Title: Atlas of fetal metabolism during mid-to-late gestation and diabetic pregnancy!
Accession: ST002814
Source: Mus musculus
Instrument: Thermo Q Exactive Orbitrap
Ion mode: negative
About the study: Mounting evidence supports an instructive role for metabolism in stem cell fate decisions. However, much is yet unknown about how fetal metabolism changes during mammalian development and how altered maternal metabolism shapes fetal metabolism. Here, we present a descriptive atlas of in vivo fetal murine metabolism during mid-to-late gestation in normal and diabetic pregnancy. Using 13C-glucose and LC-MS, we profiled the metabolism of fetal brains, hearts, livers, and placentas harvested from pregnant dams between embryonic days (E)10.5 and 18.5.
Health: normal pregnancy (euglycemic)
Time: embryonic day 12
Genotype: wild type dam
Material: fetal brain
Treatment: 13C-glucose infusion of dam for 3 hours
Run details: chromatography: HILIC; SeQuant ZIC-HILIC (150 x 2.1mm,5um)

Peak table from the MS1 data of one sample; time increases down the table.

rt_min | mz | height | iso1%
9.50 | 548.0024 | 4.6e4 | -
9.50 | 176.0178 | 4.1e4 | -
9.50 | 392.9884 | 4.1e4 | -
9.50 | 135.0381 | 3.7e4 | -
9.50 | 371.9434 | 3.5e4 | -
9.50 | 196.9890 | 3.4e4 | -
9.50 | 106.9788 | 2.4e4 | -
9.50 | 665.2097 | 2.0e4 | -
9.50 | 141.0899 | 1.7e4 | -
9.50 | 314.0354 | 1.6e4 | -
9.55 | 241.0097 | 1.5e5 | -
9.55 | 135.0102 | 1.4e5 | -
9.55 | 536.0646 | 7.9e4 | -
9.55 | 505.8534 | 7.0e4 | -
9.55 | 206.9781 | 5.5e4 | -
9.55 | 312.4614 | 4.0e4 | -
9.55 | 430.0317 | 3.9e4 | -
9.55 | 134.9591 | 3.8e4 | -
9.55 | 641.9073 | 3.3e4 | -
9.55 | 735.9747 | 2.9e4 | -
9.55 | 449.0301 | 2.8e4 | -
9.55 | 104.0333 | 2.5e4 | -
9.55 | 527.8154 | 2.5e4 | -
9.55 | 117.0537 | 2.3e4 | -
9.55 | 717.0705 | 2.2e4 | -
9.55 | 281.2464 | 2.0e4 | -
9.55 | 159.0642 | 1.9e4 | -
9.55 | 254.2468 | 1.7e4 | -
9.55 | 246.9596 | 1.7e4 | -
9.61 | 90.9694 | 2.1e5 | -
9.61 | 545.9636 | 1.7e5 | 28
9.61 | 276.9786 | 1.6e5 | 24
9.61 | 532.9706 | 1.6e5 | 35
9.61 | 372.0325 | 1.5e5 | -
9.61 | 543.9304 | 1.4e5 | 19
9.61 | 528.4543 | 1.4e5 | 46
9.61 | 284.9761 | 1.3e5 | 27
9.61 | 570.9587 | 1.2e5 | 34
9.61 | 565.9563 | 1.2e5 | 50
9.61 | 264.9784 | 1.1e5 | 49
9.61 | 265.9822 | 9.9e4 | 28
9.61 | 158.9229 | 8.4e4 | -
9.61 | 781.4518 | 7.5e4 | 84
9.61 | 408.0086 | 7.5e4 | -
9.61 | 373.0359 | 7.1e4 | -
9.61 | 429.0284 | 6.2e4 | -
9.61 | 392.9003 | 6.2e4 | -
9.61 | 407.0054 | 5.9e4 | -
9.61 | 770.4649 | 5.7e4 | 80
9.61 | 519.4755 | 5.2e4 | -
9.61 | 178.0440 | 4.9e4 | -
9.61 | 431.0360 | 4.6e4 | -
9.61 | 264.9729 | 4.6e4 | -
9.61 | 524.9572 | 4.4e4 | -
9.61 | 550.9362 | 4.1e4 | -
9.61 | 178.9011 | 3.9e4 | -
9.61 | 126.4970 | 3.9e4 | -
9.61 | 465.4720 | 3.6e4 | -
9.61 | 374.0390 | 3.6e4 | -
9.61 | 559.9023 | 3.3e4 | -
9.61 | 260.8573 | 3.0e4 | -
9.61 | 830.4395 | 2.8e4 | 95
9.61 | 323.0260 | 2.7e4 | -
9.61 | 509.9432 | 2.4e4 | -
9.61 | 158.9179 | 2.2e4 | -
9.61 | 144.1090 | 1.7e4 | -
9.66 | 254.9891 | 2.1e5 | -
9.66 | 177.0407 | 1.3e5 | -
9.66 | 576.9440 | 9.3e4 | 49
9.66 | 467.0405 | 8.2e4 | 34
9.66 | 506.1086 | 8.0e4 | -
9.66 | 133.0315 | 6.8e4 | -
9.66 | 308.9757 | 5.6e4 | -
9.66 | 535.9435 | 5.2e4 | 51
9.66 | 766.0122 | 4.8e4 | 35
9.66 | 500.9682 | 4.8e4 | -
9.66 | 134.0348 | 4.7e4 | -
9.66 | 346.0531 | 3.8e4 | -
9.66 | 310.9861 | 3.6e4 | -
9.66 | 583.9607 | 3.5e4 | -
9.66 | 456.0180 | 3.2e4 | -
9.66 | 317.0966 | 3.2e4 | -
9.66 | 587.9740 | 3.0e4 | -
9.66 | 528.0815 | 2.7e4 | -
9.66 | 561.9411 | 2.5e4 | -
9.66 | 551.9343 | 2.4e4 | -
9.66 | 645.9176 | 2.2e4 | -
9.66 | 126.0288 | 1.9e4 | -
9.66 | 139.0049 | 1.8e4 | -
9.66 | 103.0129 | 1.5e4 | -
9.71 | 296.0058 | 1.6e5 | 10
9.71 | 356.9966 | 1.2e5 | 29
9.71 | 282.0267 | 6.4e4 | -
9.71 | 313.0324 | 4.2e4 | -
9.71 | 198.9861 | 3.6e4 | -
9.71 | 360.0066 | 3.5e4 | -
9.71 | 363.0169 | 3.3e4 | -
9.71 | 584.9323 | 2.9e4 | -
9.71 | 565.9114 | 2.6e4 | -
9.71 | 230.9947 | 2.2e4 | -
9.71 | 748.0495 | 2.2e4 | -
9.71 | 277.9771 | 1.7e4 | -
9.77 | 549.9338 | 1.2e5 | -
9.77 | 742.0630 | 9.5e4 | -
9.77 | 373.0972 | 4.8e4 | -
9.77 | 538.9452 | 3.8e4 | 59
9.77 | 587.9340 | 3.7e4 | -
9.77 | 309.5041 | 2.6e4 | -
9.77 | 239.0016 | 2.5e4 | -
9.77 | 288.9946 | 1.8e4 | -
9.77 | 225.0132 | 1.8e4 | -
9.82 | 393.0046 | 8.6e4 | 26
9.82 | 500.0788 | 8.5e4 | -
9.82 | 302.1447 | 5.4e4 | -
9.82 | 349.0515 | 4.4e4 | -
9.82 | 388.9626 | 3.2e4 | -
9.82 | 396.0141 | 2.9e4 | -
9.82 | 182.8959 | 2.5e4 | -
9.82 | 136.0132 | 2.1e4 | -
9.82 | 263.0399 | 2.0e4 | -
9.82 | 546.9340 | 1.9e4 | -
9.82 | 663.8874 | 1.7e4 | -
9.82 | 119.0329 | 1.5e4 | -
9.87 | 274.1389 | 1.1e5 | -
9.87 | 182.9337 | 8.1e4 | -
9.87 | 647.9108 | 6.0e4 | 33
9.87 | 563.1083 | 5.4e4 | -
9.87 | 149.0069 | 3.3e4 | -
9.87 | 571.9165 | 1.9e4 | -
9.87 | 96.9709 | 1.5e4 | -
9.92 | 607.1693 | 1.5e5 | 25
9.92 | 511.1009 | 1.2e5 | -
9.92 | 461.0236 | 1.1e5 | -
9.92 | 130.0307 | 9.4e4 | -
9.92 | 443.0129 | 6.1e4 | -
9.92 | 289.9927 | 5.8e4 | -
9.92 | 423.0388 | 4.9e4 | -
9.92 | 262.9609 | 4.1e4 | -
9.92 | 282.9604 | 2.9e4 | -
9.92 | 339.0337 | 2.9e4 | -
9.92 | 303.0992 | 2.6e4 | -
9.92 | 415.5172 | 2.3e4 | -
9.92 | 199.0955 | 1.0e4 | -
9.97 | 187.9935 | 1.4e5 | -
9.97 | 325.0626 | 1.1e5 | -
9.97 | 492.0823 | 9.0e4 | -
9.97 | 288.0816 | 8.1e4 | -
9.97 | 216.9263 | 5.8e4 | -
9.97 | 495.1066 | 4.4e4 | -
9.97 | 154.9729 | 3.6e4 | -
9.97 | 326.9782 | 2.5e4 | -
9.97 | 513.1180 | 2.1e4 | -
9.97 | 260.1231 | 2.1e4 | -
9.97 | 286.0109 | 2.0e4 | -
9.97 | 180.9501 | 2.0e4 | -
9.97 | 226.9397 | 2.0e4 | -
9.97 | 198.9155 | 1.9e4 | -
9.97 | 314.9031 | 1.8e4 | -
9.97 | 252.9223 | 1.8e4 | -
9.97 | 176.9400 | 1.7e4 | -
9.97 | 250.0349 | 1.6e4 | -
9.97 | 140.9760 | 1.5e4 | -
9.97 | 224.9137 | 1.5e4 | -
9.97 | 160.0230 | 1.2e4 | -
9.97 | 187.0953 | 9.6e3 | -
10.03 | 338.0637 | 2.1e5 | 12
10.03 | 330.0204 | 8.7e4 | -
10.03 | 168.9790 | 6.6e4 | -
10.03 | 505.0726 | 6.2e4 | -
10.03 | 182.0075 | 3.4e4 | -
10.03 | 195.0058 | 2.4e4 | -
10.03 | 182.9281 | 2.2e4 | -
10.03 | 182.9413 | 1.5e4 | -
10.03 | 128.0696 | 1.2e4 | -
10.09 | 211.9944 | 1.3e5 | -
10.09 | 580.5370 | 4.0e4 | 53
10.09 | 184.0592 | 2.4e4 | -
10.09 | 629.5259 | 1.9e4 | -
10.09 | 331.0692 | 1.3e4 | -
10.14 | 236.0213 | 2.1e5 | -
10.14 | 200.9841 | 1.8e5 | 8
10.14 | 289.0656 | 1.6e5 | -
10.14 | 569.5469 | 1.2e5 | 50
10.14 | 313.0016 | 9.2e4 | -
10.14 | 655.1053 | 6.8e4 | 32
10.14 | 611.1810 | 6.6e4 | -
10.14 | 118.9965 | 6.5e4 | -
10.14 | 182.9448 | 4.0e4 | -
10.14 | 318.0915 | 3.6e4 | -
10.14 | 271.0551 | 3.4e4 | -
10.14 | 334.0237 | 3.3e4 | -
10.14 | 622.1232 | 3.1e4 | -
10.14 | 753.0761 | 3.1e4 | -
10.14 | 312.0053 | 2.8e4 | -
10.14 | 641.1029 | 2.5e4 | -
10.14 | 875.6210 | 2.3e4 | -
10.14 | 183.0275 | 2.3e4 | -
10.14 | 203.0414 | 2.2e4 | -
10.14 | 100.9861 | 1.7e4 | -
10.14 | 171.0754 | 1.4e4 | -
10.14 | 230.9842 | 1.2e4 | -
10.14 | 221.1801 | 1.1e4 | -
10.20 | 667.0593 | 2.1e5 | 43
10.20 | 306.0646 | 2.0e5 | 28
10.20 | 731.0970 | 1.2e5 | 28
10.20 | 917.2135 | 6.8e4 | 81
10.20 | 320.0596 | 6.5e4 | -
10.20 | 380.0122 | 6.2e4 | -
10.20 | 649.0921 | 5.8e4 | 59
10.20 | 333.0258 | 4.7e4 | -
10.20 | 822.2264 | 4.4e4 | 34
10.20 | 307.1489 | 3.6e4 | -
10.20 | 156.0028 | 3.3e4 | -
10.20 | 928.7047 | 3.0e4 | -
10.20 | 966.2009 | 3.0e4 | 88
10.20 | 152.7862 | 2.9e4 | -
10.20 | 306.5717 | 2.7e4 | -
10.20 | 70.3479 | 2.4e4 | -
10.20 | 630.1133 | 2.4e4 | -
10.20 | 322.0666 | 1.9e4 | -
10.20 | 633.6174 | 1.8e4 | -
10.20 | 304.0585 | 1.8e4 | -
10.20 | 272.0867 | 1.5e4 | -
10.20 | 131.0693 | 1.4e4 | -
10.20 | 254.2470 | 1.3e4 | -
10.20 | 720.1023 | 1.3e4 | -
10.20 | 112.9973 | 1.2e4 | -
10.20 | 149.9998 | 9.8e3 | -
10.25 | 588.0701 | 1.9e5 | 24
10.25 | 744.0782 | 1.7e5 | 28
10.25 | 353.0017 | 1.3e5 | -
10.25 | 371.5353 | 1.3e5 | 30
10.25 | 182.9343 | 8.9e4 | -
10.25 | 356.3845 | 8.7e4 | 38
10.25 | 209.9738 | 8.0e4 | -
10.25 | 254.9796 | 6.5e4 | -
10.25 | 88.9767 | 5.4e4 | -
10.25 | 293.5318 | 3.9e4 | -
10.25 | 132.9929 | 3.6e4 | -
10.25 | 267.0366 | 3.5e4 | -
10.25 | 275.0862 | 3.5e4 | -
10.25 | 175.9965 | 3.5e4 | -
10.25 | 205.0331 | 2.7e4 | -
10.25 | 152.5324 | 2.2e4 | -
10.25 | 267.2875 | 2.1e4 | -
10.25 | 682.1058 | 2.1e4 | -
10.25 | 96.9829 | 1.4e4 | -
10.25 | 201.0385 | 1.2e4 | -
10.25 | 173.0433 | 1.2e4 | -
10.25 | 99.0432 | 1.0e4 | -
10.31 | 288.9475 | 2.1e5 | -
10.31 | 610.1082 | 1.8e5 | -
10.31 | 186.9628 | 1.2e5 | -
10.31 | 262.9513 | 1.0e5 | -
10.31 | 200.9632 | 9.6e4 | -
10.31 | 89.9894 | 7.7e4 | -
10.31 | 270.9369 | 6.8e4 | -
10.31 | 182.9538 | 6.7e4 | -
10.31 | 182.9553 | 6.5e4 | -
10.31 | 714.2386 | 5.8e4 | -
10.31 | 110.9679 | 5.8e4 | -
10.31 | 304.5507 | 5.8e4 | -
10.31 | 287.9510 | 5.1e4 | -
10.31 | 465.9783 | 4.5e4 | -
10.31 | 228.9190 | 3.9e4 | -
10.31 | 554.1183 | 3.9e4 | -
10.31 | 366.9237 | 3.7e4 | -
10.31 | 90.9903 | 3.4e4 | -
10.31 | 243.4701 | 3.1e4 | -
10.31 | 88.9891 | 2.8e4 | -
10.31 | 208.9447 | 2.7e4 | -
10.31 | 184.9507 | 2.5e4 | -
10.31 | 194.9037 | 2.4e4 | -
10.31 | 289.9467 | 2.2e4 | -
10.31 | 304.0765 | 2.1e4 | -
10.31 | 128.9659 | 2.1e4 | -
10.31 | 300.0736 | 2.1e4 | -
10.31 | 829.0698 | 2.1e4 | -
10.31 | 348.9135 | 1.9e4 | -
10.31 | 116.9809 | 1.8e4 | -
10.31 | 546.0691 | 1.7e4 | -
10.31 | 340.9277 | 1.7e4 | -
10.31 | 269.9407 | 1.7e4 | -
10.31 | 252.4756 | 1.5e4 | -
10.31 | 487.9472 | 1.5e4 | -
10.31 | 200.0011 | 1.1e4 | -
10.36 | 201.1336 | 1.0e5 | -
10.36 | 182.9868 | 7.0e4 | -
10.36 | 94.9911 | 4.8e4 | -
10.42 | 247.0551 | 1.4e5 | -
10.42 | 169.9830 | 1.2e5 | -
10.42 | 246.0599 | 1.1e5 | -
10.42 | 216.9165 | 8.0e4 | -
10.42 | 208.9353 | 5.6e4 | -
10.42 | 395.0846 | 5.3e4 | -
10.42 | 184.9658 | 4.5e4 | -
10.42 | 244.9504 | 4.0e4 | -
10.42 | 390.9783 | 2.5e4 | -
10.42 | 229.0446 | 2.4e4 | -
10.42 | 404.0404 | 2.2e4 | -
10.42 | 228.0492 | 2.0e4 | -
10.42 | 401.0471 | 2.0e4 | -
10.42 | 134.9139 | 1.9e4 | -
10.42 | 127.0492 | 1.4e4 | -
10.42 | 185.1163 | 1.1e4 | -
10.47 | 252.9127 | 1.2e5 | -
10.47 | 344.0265 | 1.0e5 | -
10.47 | 267.9505 | 9.7e4 | -
10.47 | 282.9510 | 9.2e4 | -
10.47 | 308.0455 | 7.8e4 | -
10.47 | 348.8998 | 6.0e4 | -
10.47 | 158.9323 | 5.9e4 | -
10.47 | 96.9481 | 5.3e4 | -
10.47 | 254.9018 | 4.5e4 | -
10.47 | 97.9575 | 4.4e4 | -
10.47 | 272.9123 | 4.1e4 | -
10.47 | 136.9379 | 3.6e4 | -
10.47 | 232.8813 | 3.3e4 | -
10.47 | 96.9468 | 3.2e4 | -
10.47 | 152.9154 | 2.8e4 | -
10.47 | 238.8897 | 2.7e4 | -
10.47 | 238.8988 | 2.6e4 | -
10.47 | 218.9421 | 1.5e4 | -
10.53 | 306.9954 | 6.6e4 | -
10.53 | 196.9296 | 6.5e4 | -
10.53 | 254.9890 | 5.7e4 | -
10.53 | 275.0153 | 4.1e4 | -
10.53 | 272.9997 | 2.1e4 | -
10.59 | 586.0560 | 4.4e4 | -
10.59 | 553.9154 | 3.2e4 | -
10.59 | 542.8841 | 2.2e4 | -
10.59 | 230.9616 | 1.8e4 | -
10.59 | 700.8764 | 1.6e4 | -
10.59 | 358.9990 | 1.4e4 | -
10.64 | 78.9572 | 2.0e5 | -
10.64 | 493.9417 | 1.7e5 | 55
10.64 | 507.9362 | 1.6e5 | -
10.64 | 190.9899 | 1.5e5 | -
10.64 | 526.9063 | 1.2e5 | 37
10.64 | 252.9582 | 1.1e5 | -
10.64 | 253.4651 | 9.5e4 | 49
10.64 | 508.9401 | 8.6e4 | -
10.64 | 111.0179 | 7.2e4 | -
10.64 | 290.9654 | 7.2e4 | 24
10.64 | 520.9024 | 7.0e4 | 21
10.64 | 522.9368 | 6.9e4 | 25
10.64 | 602.8994 | 6.8e4 | 34
10.64 | 265.4653 | 5.7e4 | 40
10.64 | 254.4682 | 5.5e4 | 34
10.64 | 240.9748 | 5.1e4 | -
10.64 | 273.4627 | 4.3e4 | -
10.64 | 542.9250 | 4.1e4 | 50
10.64 | 191.9933 | 3.9e4 | -
10.64 | 505.4310 | 3.9e4 | -
10.64 | 158.9228 | 3.8e4 | -
10.64 | 406.0014 | 3.5e4 | -
10.64 | 392.9004 | 3.4e4 | -
10.64 | 515.9205 | 3.3e4 | 50
10.64 | 512.9173 | 3.1e4 | -
10.64 | 506.4342 | 2.9e4 | -
10.64 | 547.9319 | 2.6e4 | -
10.64 | 200.9912 | 2.2e4 | -
10.64 | 260.9652 | 2.1e4 | -
10.64 | 447.0300 | 2.0e4 | -
10.64 | 463.9960 | 1.9e4 | -
10.64 | 408.0083 | 1.8e4 | -
10.64 | 564.9063 | 1.8e4 | -
10.64 | 463.9820 | 1.5e4 | -
10.64 | 171.1200 | 1.1e4 | -
10.70 | 176.0172 | 1.6e5 | -
10.70 | 85.0276 | 1.3e5 | -
10.70 | 131.0239 | 1.2e5 | -
10.70 | 113.0133 | 1.1e5 | -
10.70 | 293.9950 | 9.5e4 | 19
10.70 | 509.9431 | 8.5e4 | 41
10.70 | 190.9990 | 6.8e4 | -
10.70 | 182.9702 | 6.2e4 | -
10.70 | 177.0208 | 5.6e4 | 18
10.70 | 191.0877 | 5.3e4 | -
10.70 | 323.0258 | 4.4e4 | -
10.70 | 191.0318 | 3.9e4 | -
10.70 | 371.9715 | 3.9e4 | -
10.70 | 86.0309 | 3.6e4 | -
10.70 | 217.0136 | 3.4e4 | -
10.70 | 126.9866 | 2.7e4 | -
10.70 | 88.0099 | 2.6e4 | -
10.70 | 445.0234 | 2.6e4 | -
10.70 | 505.4551 | 2.1e4 | -
10.70 | 136.0131 | 2.0e4 | -
10.70 | 293.9758 | 1.4e4 | -
10.70 | 94.9807 | 1.3e4 | -
10.70 | 169.1210 | 1.2e4 | -
10.70 | 148.0594 | 9.4e3 | -
10.76 | 212.9870 | 2.0e5 | 24
10.76 | 230.9976 | 1.9e5 | 23
10.76 | 372.9676 | 1.3e5 | 30
10.76 | 87.0067 | 1.2e5 | -
10.76 | 212.9995 | 8.9e4 | -
10.76 | 604.0650 | 5.0e4 | -
10.76 | 300.9483 | 3.5e4 | -
